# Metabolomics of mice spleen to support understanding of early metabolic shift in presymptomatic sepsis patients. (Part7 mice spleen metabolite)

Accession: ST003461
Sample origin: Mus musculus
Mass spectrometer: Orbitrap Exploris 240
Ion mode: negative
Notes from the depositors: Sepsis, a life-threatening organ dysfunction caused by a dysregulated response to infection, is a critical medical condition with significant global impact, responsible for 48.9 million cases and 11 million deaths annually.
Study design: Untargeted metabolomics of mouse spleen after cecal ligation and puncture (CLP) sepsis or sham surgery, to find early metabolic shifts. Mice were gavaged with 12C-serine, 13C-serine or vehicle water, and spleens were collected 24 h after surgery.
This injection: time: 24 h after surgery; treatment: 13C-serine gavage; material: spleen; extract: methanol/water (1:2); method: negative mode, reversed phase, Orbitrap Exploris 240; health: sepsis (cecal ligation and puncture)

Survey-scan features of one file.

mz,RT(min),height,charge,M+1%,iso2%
531.247,6.19,2.6e6,1,31,-
501.236,6.19,1.6e6,-,-,-
379.112,6.19,1.2e6,1,16,20
456.181,6.19,9.5e5,-,-,-
380.031,6.19,6.7e5,1,18,-
691.817,6.20,1.0e6,2,78,-
538.289,6.20,7.2e5,-,-,-
364.036,6.20,7.1e5,-,-,-
272.162,6.21,1.7e6,1,12,-
798.917,6.21,1.0e6,2,94,-
656.299,6.23,9.9e5,2,72,-
261.128,6.25,1.7e6,1,11,-
612.782,6.25,8.6e5,2,69,-
293.114,6.26,2.5e6,1,16,-
538.300,6.27,6.6e5,1,25,-
279.099,6.28,1.9e6,1,14,-
261.088,6.28,1.2e6,1,15,-
630.296,6.28,1.1e6,2,66,-
748.359,6.29,4.6e6,2,83,-
273.146,6.29,1.2e6,1,13,-
229.156,6.31,7.3e7,1,11,1
459.319,6.31,1.7e7,1,25,4
742.394,6.31,3.5e6,1,39,11
548.207,6.31,2.0e6,1,32,31
202.079,6.31,9.7e5,1,15,-
329.081,6.31,9.2e5,1,14,30
513.238,6.31,6.0e5,-,-,-
530.356,6.31,6.0e5,1,37,-
297.143,6.31,5.9e5,1,12,-
558.236,6.32,3.1e6,1,27,5
366.215,6.32,2.9e6,1,22,-
374.078,6.32,2.7e6,1,16,3
364.049,6.32,1.3e6,1,14,29
741.896,6.32,8.7e5,1,28,-
378.203,6.32,8.5e5,1,15,-
293.151,6.32,6.8e5,1,17,-
343.148,6.32,5.5e5,1,16,-
267.081,6.34,9.3e5,1,15,-
263.140,6.38,2.5e6,1,15,-
327.135,6.38,9.6e5,1,22,-
755.367,6.39,5.4e5,2,69,-
783.878,6.40,1.2e6,2,92,-
293.114,6.40,6.4e5,1,16,-
391.116,6.41,1.6e6,1,17,-
277.123,6.41,1.3e6,1,12,-
274.120,6.41,1.3e6,1,15,-
313.100,6.41,8.1e5,-,-,-
261.128,6.42,2.1e6,1,12,-
293.151,6.45,4.2e6,1,16,-
765.932,6.45,2.9e6,2,83,-
788.935,6.45,6.8e5,2,89,-
470.262,6.46,1.3e6,1,26,-
243.171,6.48,4.2e6,1,13,-
388.094,6.48,5.5e5,-,-,-
332.165,6.49,3.3e6,1,14,4
68.996,6.49,1.7e6,-,-,-
446.158,6.49,8.0e5,1,18,-
261.128,6.50,4.7e6,1,12,4
406.050,6.50,7.6e5,1,17,-
525.276,6.51,1.3e6,1,28,-
263.140,6.52,1.6e7,1,15,1
527.288,6.52,3.3e6,1,31,5
408.063,6.52,1.7e6,1,19,-
398.034,6.52,6.9e5,1,21,29
385.246,6.52,5.5e5,1,22,-
295.112,6.53,1.8e6,1,14,5
559.260,6.53,7.1e5,1,29,-
449.204,6.53,6.7e5,1,29,5
444.197,6.57,1.0e6,1,19,-
330.204,6.58,2.0e6,1,17,-
302.151,6.58,1.6e6,1,17,-
327.135,6.59,2.9e6,1,20,2
243.171,6.60,1.8e7,1,13,1
112.986,6.60,5.9e6,-,-,-
588.398,6.60,5.8e6,1,32,6
458.212,6.60,3.9e6,1,19,3
380.196,6.60,3.5e6,1,17,28
487.350,6.60,3.1e6,1,29,-
388.094,6.60,2.2e6,1,15,-
390.225,6.60,2.1e6,1,17,-
300.193,6.60,1.4e6,1,13,-
344.219,6.60,1.1e6,1,19,-
378.065,6.60,1.0e6,1,15,28
407.215,6.60,9.1e5,1,20,-
586.268,6.60,7.7e5,1,27,-
286.177,6.60,6.5e5,1,17,-
371.266,6.61,2.2e6,1,20,2
530.187,6.61,7.1e5,1,25,-
399.273,6.62,3.9e6,1,21,3
326.209,6.65,5.8e5,1,18,-
328.224,6.66,7.3e6,1,18,2
442.217,6.66,2.4e6,1,21,-
657.456,6.66,1.7e6,1,35,-
373.188,6.66,1.2e6,1,20,-
364.201,6.66,7.2e5,1,16,39
572.404,6.68,1.8e6,1,35,-
243.171,6.69,9.7e6,1,13,1
487.351,6.69,1.8e6,1,27,-
388.094,6.69,1.5e6,1,15,-
100.934,6.69,6.5e5,-,-,-
378.065,6.69,6.4e5,-,-,-
295.112,6.70,3.6e6,1,15,4
440.035,6.70,6.5e5,1,20,-
261.125,6.70,6.3e5,1,16,-
273.146,6.72,6.3e5,1,14,-
259.130,6.74,1.2e6,1,13,-
277.156,6.77,3.8e6,1,15,-
422.078,6.77,1.0e6,1,20,-
412.050,6.77,6.2e5,1,19,-
206.973,6.80,7.1e5,1,6,-
513.255,6.80,5.7e5,1,23,4
328.224,6.81,1.9e6,1,16,-
442.217,6.81,1.2e6,1,18,3
316.167,6.82,2.0e6,1,17,-
463.199,6.83,1.5e6,1,29,6
314.209,6.83,5.5e5,1,16,-
277.156,6.84,2.5e7,1,16,1
555.319,6.84,6.6e6,1,34,6
422.078,6.84,3.1e6,1,19,4
412.050,6.84,1.5e6,1,20,33
654.236,6.84,9.6e5,1,32,-
391.149,6.84,9.0e5,1,25,-
644.208,6.84,7.6e5,1,42,28
186.114,6.84,6.5e5,1,10,-
345.143,6.84,6.1e5,1,15,-
624.268,6.86,8.7e5,1,36,9
692.256,6.86,5.5e5,1,33,8
562.268,6.91,6.9e5,1,34,-
311.140,6.92,1.3e6,1,19,-
316.167,6.93,9.7e5,1,17,-
792.364,6.96,1.9e6,2,89,-
527.270,6.97,2.8e6,1,28,5
449.254,6.97,1.4e6,1,25,28
476.273,6.97,1.2e6,1,19,-
245.097,6.97,1.1e6,1,12,-
459.283,6.97,1.0e6,1,25,-
413.277,6.97,7.3e5,-,-,-
756.525,6.98,6.8e5,1,44,-
588.344,6.98,6.8e5,1,28,-
342.240,7.00,1.6e7,1,19,2
685.487,7.00,8.4e6,1,40,8
456.233,7.00,6.3e6,1,21,3
378.216,7.00,1.6e6,1,18,30
405.235,7.00,1.1e6,1,19,4
202.079,7.00,5.5e5,1,14,-
872.956,7.01,5.5e5,2,96,-
441.308,7.08,5.9e5,1,22,-
626.339,7.16,2.9e6,1,31,8
548.323,7.16,1.5e6,1,28,32
575.342,7.16,1.4e6,1,30,6
558.351,7.16,9.0e5,1,30,-
571.329,7.16,8.2e5,1,36,-
512.346,7.16,8.2e5,1,31,-
100.934,7.19,1.1e6,-,-,-
135.902,7.21,9.2e5,-,-,-
225.897,7.21,9.1e5,1,4,33
298.943,7.24,3.2e6,1,4,5
138.020,7.24,1.0e6,1,6,-
611.414,7.26,1.1e6,1,30,7
309.963,7.26,9.8e5,1,12,6
187.098,7.28,3.1e6,1,9,-
171.103,7.33,6.7e5,1,12,-
412.207,7.38,1.4e6,1,17,-
361.209,7.38,9.1e5,1,15,-
344.219,7.38,7.8e5,1,14,-
625.430,7.40,4.3e6,1,35,8
671.435,7.40,3.1e6,1,35,8
739.423,7.40,2.7e6,1,34,9
661.407,7.40,2.3e6,1,36,35
688.426,7.40,2.1e6,1,37,10
684.413,7.40,1.2e6,1,40,12
223.028,7.40,5.9e5,-,-,-
569.317,7.41,1.0e6,1,28,4
491.301,7.41,8.3e5,1,24,28
518.320,7.41,5.9e5,1,29,-
501.330,7.43,1.3e6,1,28,5
554.393,7.43,1.0e6,1,31,-
455.324,7.43,7.1e5,1,28,-
299.027,7.46,1.1e6,-,-,-
682.402,7.65,7.3e5,1,36,-
100.934,7.69,2.0e6,-,-,-
242.176,7.72,2.7e6,1,13,-
413.975,7.73,8.5e5,1,27,15
297.047,7.73,6.2e5,-,-,-
383.982,7.82,7.2e6,1,24,10
373.953,7.82,2.5e6,1,22,40
135.902,7.85,1.4e6,-,-,-
144.923,7.85,5.8e5,-,-,-
293.176,7.96,7.7e5,1,17,-
207.139,8.01,9.1e5,1,14,-
660.168,8.08,2.9e6,1,41,11
458.001,8.28,3.0e6,1,30,18
447.972,8.28,1.1e6,1,28,43
137.899,8.46,6.8e5,-,-,-
127.870,8.51,8.7e5,-,-,-
167.928,8.51,6.8e5,-,-,-
265.148,8.52,3.8e6,1,12,4
297.153,8.57,2.2e6,1,18,5
125.873,8.59,1.3e6,-,-,-
215.869,8.60,1.3e6,1,3,-
235.926,8.65,2.6e6,-,-,-
145.931,8.65,2.5e6,-,-,-
135.902,8.65,2.2e6,-,-,-
225.897,8.65,2.0e6,-,-,-
221.947,8.65,1.9e6,-,-,-
211.918,8.65,1.2e6,-,-,-
177.957,8.65,8.5e5,-,-,-
217.866,8.65,8.3e5,-,-,-
206.973,8.66,1.0e6,-,-,-
227.894,8.76,6.3e5,-,-,-
546.199,8.80,8.0e5,1,45,31
411.305,8.81,2.6e7,1,28,4
457.311,8.81,2.2e7,1,29,5
823.618,8.81,3.3e6,1,55,17
525.299,8.81,2.9e6,1,30,4
68.996,8.81,2.5e6,-,-,-
479.293,8.81,2.1e6,1,27,6
474.301,8.81,1.5e6,1,25,-
447.282,8.81,1.3e6,1,30,36
557.234,8.81,1.0e6,1,27,27
202.079,8.81,1.0e6,1,13,-
511.230,8.81,9.7e5,1,26,6
845.601,8.81,9.0e5,1,66,20
547.281,8.81,7.2e5,1,29,-
876.530,8.81,6.7e5,1,57,18
723.482,8.81,6.1e5,1,46,-
625.223,8.81,5.6e5,1,30,27
556.228,8.82,1.6e6,-,-,-
309.174,8.85,3.2e6,1,16,2
100.934,8.93,1.8e6,-,-,-
532.020,8.94,1.5e6,1,40,23
521.991,8.94,6.2e5,1,37,55
311.169,8.96,4.3e6,1,20,4
68.996,8.96,1.3e6,-,-,-
145.931,9.02,2.8e6,-,-,-
353.200,9.07,2.1e6,1,17,4
68.996,9.08,1.4e6,-,-,-
436.132,9.08,8.0e5,1,20,32
446.161,9.08,6.8e5,1,26,-
421.227,9.18,4.0e6,1,23,4
397.227,9.19,1.1e6,1,22,-
68.996,9.26,1.5e6,-,-,-
398.072,9.27,5.8e5,1,20,66
441.253,9.28,8.2e5,1,20,-
293.179,9.42,1.8e6,1,14,3
325.184,9.44,4.5e6,1,22,4
100.934,9.44,2.2e6,-,-,-
125.873,9.44,1.4e6,-,-,-
145.931,9.47,4.4e6,-,-,-
100.934,9.60,1.7e6,-,-,-
68.996,9.62,1.3e6,-,-,-
68.996,9.65,1.3e6,-,-,-
68.996,9.70,1.2e6,-,-,-
145.931,9.78,3.3e6,-,-,-
100.934,9.78,2.0e6,-,-,-
68.996,9.80,1.2e6,-,-,-
100.934,9.86,2.0e6,-,-,-
337.206,9.95,6.5e5,1,18,-
100.934,10.02,1.8e6,-,-,-
339.200,10.03,2.0e6,1,22,4
68.996,10.04,1.3e6,-,-,-
68.996,10.07,1.4e6,-,-,-
100.934,10.09,9.7e5,-,-,-
68.996,10.25,1.2e6,-,-,-
145.931,10.31,4.3e6,-,-,-
68.996,10.33,1.2e6,-,-,-
100.934,10.44,3.1e6,-,-,-
125.873,10.44,1.4e6,-,-,-
68.996,10.48,1.2e6,-,-,-
68.996,10.57,1.2e6,-,-,-
68.996,10.65,1.2e6,-,-,-
68.996,10.74,1.2e6,-,-,-
145.931,10.77,3.6e6,-,-,-
100.934,10.87,2.6e6,-,-,-
125.873,10.93,1.5e6,-,-,-
68.996,11.00,1.3e6,-,-,-
135.902,11.06,3.1e6,-,-,-
68.996,11.23,1.3e6,-,-,-
100.934,11.35,1.8e6,-,-,-
125.873,11.99,1.5e6,-,-,-
145.931,12.02,5.1e6,-,-,-
135.902,12.02,3.1e6,-,-,-
135.902,12.13,3.0e6,-,-,-
68.996,12.39,1.2e6,-,-,-
68.996,12.62,1.2e6,-,-,-
100.934,12.74,4.9e6,-,-,-
352.853,12.74,1.1e6,-,-,-
529.803,12.74,8.8e5,-,-,-
125.873,12.89,1.4e6,-,-,-
68.996,12.99,1.2e6,-,-,-
145.931,13.05,1.3e7,1,2,-
235.926,13.05,1.3e7,1,5,1
221.947,13.05,8.8e6,1,4,2
100.934,13.05,5.8e6,-,-,-
352.854,13.05,4.3e6,-,-,-
177.957,13.05,4.3e6,-,-,-
529.803,13.05,3.0e6,-,-,-
129.936,13.05,2.3e6,-,-,-
144.923,13.05,2.0e6,1,11,14
101.941,13.05,1.4e6,-,-,-
338.874,13.05,1.3e6,-,-,-
515.823,13.05,9.8e5,-,-,-
173.926,13.05,9.1e5,-,-,-
233.931,13.05,8.0e5,-,-,-
143.935,13.05,7.9e5,-,-,-
200.859,13.05,7.5e5,-,-,-
85.947,13.05,7.1e5,-,-,-
252.916,13.05,6.6e5,-,-,-
101.934,13.05,5.9e5,-,-,-
420.841,13.05,5.8e5,-,-,-
68.996,13.13,1.3e6,-,-,-
68.996,13.25,1.2e6,-,-,-
352.853,13.65,5.8e5,-,-,-
68.996,13.81,1.2e6,-,-,-
68.996,13.98,1.2e6,-,-,-
68.996,14.16,1.1e6,-,-,-
412.192,14.43,5.6e5,1,29,-
68.996,14.44,1.5e6,-,-,-
